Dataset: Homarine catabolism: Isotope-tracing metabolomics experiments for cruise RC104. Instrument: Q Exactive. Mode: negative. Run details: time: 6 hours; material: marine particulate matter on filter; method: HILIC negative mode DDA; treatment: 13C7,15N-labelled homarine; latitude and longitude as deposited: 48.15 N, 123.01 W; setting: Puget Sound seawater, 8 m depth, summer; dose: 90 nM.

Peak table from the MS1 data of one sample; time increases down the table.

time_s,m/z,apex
431,122.0348,6.2e4
431,159.0667,5.3e4
431,147.0666,5.3e4
431,157.0511,5.2e4
431,162.0664,4.7e4
431,146.0713,3.8e4
431,177.0775,3.5e4
431,121.0396,3.4e4
431,175.0618,3.2e4
431,90.0085,3.1e4
431,116.0242,3.0e4
431,144.0557,2.7e4
431,135.0302,2.7e4
431,173.0825,2.6e4
431,135.0553,2.4e4
431,108.0191,2.3e4
431,135.0666,2.1e4
431,161.0824,2.0e4
431,119.0239,2.0e4
431,133.0397,1.9e4
431,184.0621,1.9e4
431,189.0775,1.8e4
431,119.0603,1.6e4
431,211.0621,1.5e4
433,171.0668,5.1e4
433,140.9853,4.8e4
433,186.0778,3.9e4
433,110.0429,1.8e4
433,273.9170,1.6e4
435,61.1148,9.6e4
435,159.0289,5.3e4
435,136.8620,1.9e4
435,165.0773,1.5e4
435,216.0885,1.4e4
435,211.0666,1.3e4
438,122.9664,8.1e4
438,212.8731,5.1e4
438,211.2805,4.4e4
438,125.8992,2.8e4
438,305.1119,2.6e4
438,87.0075,2.5e4
439,61.0166,2.4e4
439,152.0014,2.3e4
439,212.0253,1.6e4
440,294.9035,2.6e4
440,61.0057,1.3e4
442,121.0283,3.1e4
444,199.0370,4.6e4
444,272.0186,2.7e4
446,157.0107,1.4e4
446,84.0191,1.3e4
447,156.9422,6.6e4
447,96.9762,5.9e4
447,246.9296,2.0e4
447,161.8839,1.4e4
447,117.0545,1.4e4
447,82.0479,1.3e4
448,155.0816,6.5e4
448,199.0097,4.5e4
450,188.9387,6.9e4
450,101.0232,3.0e4
450,136.8620,2.2e4
450,238.1276,1.6e4
450,143.9146,1.5e4
452,212.1315,3.7e4
452,165.0400,1.4e4
454,145.0510,1.1e5
454,162.9592,8.3e4
454,189.0775,1.9e4
454,161.0824,1.7e4
454,178.9332,1.4e4
455,61.0042,1.4e4
455,117.0183,1.3e4
456,61.0009,7.6e4
456,166.9566,4.4e4
456,212.0189,2.8e4
458,61.0164,2.8e4
458,145.9697,1.3e4
458,75.9933,1.3e4
459,136.8620,2.3e4
460,105.9882,3.5e4
460,211.2803,3.5e4
460,139.9745,2.7e4
460,355.1874,1.4e4
462,206.0463,3.4e4
462,180.8122,1.7e4
463,131.0351,5.6e4
463,90.9323,2.4e4
464,145.0510,9.4e4
464,96.9344,2.7e4
467,136.8620,2.3e4
467,84.0191,1.7e4
467,250.0366,1.3e4
468,182.9306,1.6e4
468,99.9246,1.3e4
470,119.0338,1.9e4
470,129.0546,1.4e4
471,134.0349,9.0e4
471,130.0399,8.8e4
471,171.0668,8.1e4
471,90.0085,4.9e4
471,146.0713,4.1e4
471,149.0459,4.0e4
471,116.0242,3.1e4
471,198.0780,2.9e4
471,210.0778,2.9e4
471,202.0728,2.9e4
471,190.0727,2.8e4
471,123.0188,2.2e4
471,107.0368,1.8e4
471,158.0463,1.8e4
471,166.0613,1.7e4
471,174.0664,1.5e4
471,212.1243,1.3e4
472,161.0447,2.3e4
472,96.9836,2.0e4
472,108.0384,1.9e4
472,146.0543,1.6e4
473,88.0391,8.5e4
473,211.2807,3.8e4
473,134.0713,3.6e4
473,108.0191,3.3e4
473,75.9932,1.7e4
475,136.0505,1.1e5
475,141.0004,7.6e4
475,108.0555,4.0e4
475,121.0396,3.6e4
475,172.0621,2.8e4
475,146.0350,2.3e4
475,200.0935,2.0e4
475,201.0774,1.9e4
475,61.0029,1.8e4
475,134.9720,1.7e4
475,191.0933,1.5e4
475,203.0932,1.4e4
475,151.0615,1.3e4
475,61.0091,1.2e4
476,160.0606,9.4e4
476,160.9485,1.7e4
476,134.0474,1.5e4
476,184.0068,1.5e4
478,107.0432,9.6e4
478,133.0509,9.2e4
478,159.0668,8.0e4
478,122.0348,7.6e4
478,175.0618,4.2e4
478,173.0461,2.7e4
478,76.9868,2.7e4
478,216.0885,2.5e4
478,133.0590,2.4e4
478,150.0299,2.3e4
478,139.0502,2.2e4
478,69.0081,2.2e4
478,225.0888,2.0e4
478,187.0618,2.0e4
478,132.0193,1.9e4
478,184.0622,1.8e4
478,92.0322,1.8e4
478,135.0301,1.8e4
478,183.0670,1.7e4
478,110.0235,1.6e4
478,117.0446,1.4e4
478,171.0192,1.4e4
479,131.0352,1.0e5
479,118.0399,9.6e4
479,148.0507,9.5e4
479,157.0511,8.2e4
479,130.0399,7.9e4
479,186.0778,5.9e4
479,163.0617,5.8e4
479,162.0664,5.1e4
479,96.0554,4.3e4
479,144.0557,3.9e4
479,136.8619,2.5e4
479,133.0397,2.2e4
479,89.0133,1.6e4
480,211.2803,4.7e4
480,212.1230,1.8e4
480,129.0182,1.8e4
480,162.0777,1.6e4
480,112.0392,1.3e4
480,100.0028,1.3e4
480,95.0602,1.2e4
481,159.0289,9.1e4
481,141.0184,1.3e4
483,126.9861,5.7e4
483,144.9567,1.9e4
483,211.0667,1.6e4
483,104.0242,1.2e4
484,61.9980,3.0e4
484,61.0197,2.0e4
484,61.0256,2.0e4
484,174.0777,1.6e4
485,186.9652,2.3e4
485,79.9561,2.2e4
485,106.9796,2.1e4
485,115.0025,1.6e4
487,209.9684,4.1e4
487,146.9723,2.9e4
487,134.0478,1.9e4
487,92.9277,1.3e4
488,96.9762,8.0e4
488,130.0399,7.7e4
488,141.0003,7.3e4
488,173.0824,3.4e4
488,61.0167,3.3e4
488,162.0412,2.6e4
488,120.0191,2.0e4
488,158.0714,1.8e4
488,185.0826,1.8e4
488,129.0310,1.8e4
488,117.0192,1.8e4
488,94.0034,1.7e4
488,156.0558,1.6e4
488,161.0461,1.6e4
488,292.1919,1.5e4
489,190.0090,3.5e4
489,116.8985,1.8e4
489,62.9841,1.2e4
491,134.8650,3.9e4
491,180.9573,3.5e4
491,61.0033,2.1e4
491,164.9705,1.3e4
492,61.1148,9.0e4
492,150.0163,7.9e4
492,159.8859,4.3e4
492,213.0124,2.7e4
492,272.0186,1.5e4
492,109.0759,1.5e4
493,211.2805,4.7e4
493,212.8730,4.5e4
493,170.9960,3.5e4
493,121.0283,3.1e4
493,267.0736,2.1e4
493,61.0140,1.9e4
493,212.0262,1.8e4
493,122.9746,1.7e4
493,167.9518,1.4e4
494,212.0185,3.8e4
494,139.0155,3.4e4
494,168.0145,1.6e4
494,255.9813,1.5e4
495,134.8637,5.9e4
495,61.9980,3.0e4
495,148.0428,1.8e4
495,294.9036,1.3e4
495,183.9921,1.2e4
497,159.0667,5.8e4
497,125.0345,3.8e4
497,97.0395,3.7e4
497,61.0361,3.6e4
497,66.0085,3.4e4
497,146.0713,3.0e4
497,200.0935,1.8e4
497,95.0602,1.8e4
497,138.0298,1.8e4
497,248.9730,1.4e4
497,116.0341,1.3e4
498,123.0552,9.1e4
498,121.0508,8.3e4
498,133.0509,8.3e4
498,139.0155,4.5e4
498,108.0191,4.1e4
498,175.0618,3.7e4
498,111.0187,3.0e4
498,164.0344,2.5e4
498,134.0479,2.1e4
498,152.0456,2.0e4
498,225.0888,1.9e4
498,94.0034,1.8e4
498,108.0384,1.6e4
498,187.0617,1.6e4
498,207.9445,1.6e4
500,131.0351,7.5e4
500,136.8620,3.3e4
500,121.0283,2.8e4
500,165.0773,2.4e4
500,151.0615,1.5e4
501,161.8840,1.7e4
501,98.0347,1.5e4
501,191.0933,1.3e4
503,211.0666,1.7e4
504,228.9315,4.0e4
504,114.9005,2.9e4
504,176.0321,2.0e4
504,135.0665,2.0e4
504,292.1920,1.6e4
504,194.0302,1.2e4
505,65.0132,9.4e4
505,133.0509,7.8e4
505,122.0348,7.5e4
505,111.0552,7.4e4
505,68.0129,6.9e4
505,131.0351,6.8e4
505,95.0238,5.8e4
505,99.0187,5.1e4
505,65.9972,3.5e4
505,177.0774,3.5e4
505,172.0620,2.8e4
505,164.0456,2.2e4
505,133.0590,1.9e4
505,104.0241,1.7e4
505,201.0775,1.6e4
505,117.0195,1.6e4
505,96.9104,1.3e4
505,112.0392,1.3e4
506,93.0082,3.7e4
506,114.0185,3.7e4
506,154.9464,2.6e4
506,164.0820,1.8e4
506,163.8811,1.3e4
508,103.9977,9.5e4
508,96.9762,7.2e4
508,216.0251,1.9e4
508,216.0886,1.2e4
509,61.0169,4.7e4
509,154.0500,3.1e4
509,129.9586,2.2e4
510,101.0596,4.9e4
510,345.1302,3.6e4
512,146.0448,2.6e4
512,203.0820,1.9e4
512,244.9056,1.3e4
512,147.0190,1.3e4
512,174.0664,1.3e4
512,61.0039,1.3e4
513,222.9109,1.2e4
516,159.0668,4.1e4
516,61.9979,2.4e4
516,242.0779,2.2e4
516,127.0501,2.2e4
516,119.0338,2.0e4
516,89.0132,1.8e4
516,294.9036,1.3e4
517,222.9144,5.6e4
517,212.1312,3.6e4
517,235.9533,3.2e4
518,102.0548,8.2e4
518,212.1231,1.7e4
518,325.1844,1.3e4
520,172.9571,7.4e4
520,117.0909,1.6e4
520,161.0459,1.4e4
521,142.9621,1.7e4
521,225.9429,1.7e4
522,136.8620,2.3e4
522,121.0032,2.1e4
522,61.0204,1.7e4
522,211.7873,1.3e4
524,95.9789,1.1e5
524,156.9422,1.0e5
524,246.9296,3.8e4
524,206.9367,1.3e4
525,61.1152,1.6e4
525,115.0025,1.2e4
528,180.9573,7.5e4
528,148.9609,5.0e4
528,133.0145,2.3e4
528,280.9054,2.2e4
528,134.9595,2.2e4
528,180.8122,1.7e4
529,176.0920,4.2e4
529,103.9190,4.0e4
529,176.8166,3.8e4
529,94.9918,3.6e4
529,262.9074,2.2e4
529,184.0067,1.4e4
529,262.9036,1.3e4
529,312.9016,1.2e4
531,137.0346,5.3e4
531,172.0232,4.6e4
531,214.9332,2.1e4
531,141.9653,1.6e4
532,178.8146,6.4e4
532,212.0167,4.3e4
532,93.0445,2.1e4
532,230.0143,1.9e4
532,134.9808,1.6e4
532,156.9385,1.6e4
532,182.9549,1.6e4
532,133.9840,1.4e4
533,80.9639,6.8e4
533,95.9748,5.3e4
533,132.9832,4.4e4
534,121.0282,2.5e4
534,139.0155,1.4e4
534,205.9990,1.3e4
536,140.9645,1.1e5
536,106.9796,2.5e4
536,188.9536,2.1e4
536,116.0242,1.9e4
536,190.0215,1.9e4
537,172.9760,2.1e4
539,160.8483,3.5e4
539,158.8503,2.1e4
539,160.9484,1.8e4
540,106.9425,4.7e4
540,254.8819,3.9e4
540,252.8840,3.7e4
540,171.8469,2.9e4
